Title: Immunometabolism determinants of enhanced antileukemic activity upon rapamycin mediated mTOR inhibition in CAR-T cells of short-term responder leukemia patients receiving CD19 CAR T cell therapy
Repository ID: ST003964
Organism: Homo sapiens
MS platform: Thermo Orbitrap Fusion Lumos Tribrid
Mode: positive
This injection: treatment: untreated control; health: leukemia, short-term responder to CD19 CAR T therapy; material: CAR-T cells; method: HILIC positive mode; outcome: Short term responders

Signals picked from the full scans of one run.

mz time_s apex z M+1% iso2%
194.8549 604 3.9e5 - - -
89.0345 604 2.7e5 - - -
216.8369 604 1.2e5 - - -
83.0604 604 1.4e6 - - -
125.1073 604 6.2e5 - - -
160.1081 604 3.7e5 - - -
164.0069 604 1.2e5 - - -
122.0811 605 3.7e5 - - -
88.0757 606 3.5e5 - - -
89.0345 606 3.0e5 - - -
124.0869 607 6.4e5 - - -
86.0964 607 3.7e5 - - -
152.0473 607 1.6e5 - - -
81.0447 608 5.2e5 - - -
95.0604 608 2.5e5 - - -
102.1277 608 1.0e6 - - -
124.0869 608 6.3e5 - - -
88.0757 608 3.7e5 - - -
179.0486 608 1.9e5 - - -
116.0706 608 1.3e5 - - -
125.1073 609 7.1e5 - - -
158.1288 609 1.8e5 - - -
83.0603 610 1.4e6 1 6 -
239.1491 610 1.4e5 - - -
147.0764 611 5.3e5 1 6 -
363.1697 611 1.5e5 - - -
178.8810 611 1.3e5 - - -
328.9971 611 2.6e5 - - -
150.0583 611 2.1e5 - - -
138.0913 611 1.4e5 - - -
88.0757 612 3.8e5 - - -
116.0706 612 1.8e5 - - -
133.0971 612 1.7e5 - - -
291.0415 613 9.3e5 1 9 8
275.0674 613 8.0e5 - - -
313.0234 613 5.8e5 - - -
158.1539 613 1.5e5 - - -
197.1284 613 1.2e5 - - -
81.0447 614 5.4e5 - - -
130.1590 614 5.0e5 - - -
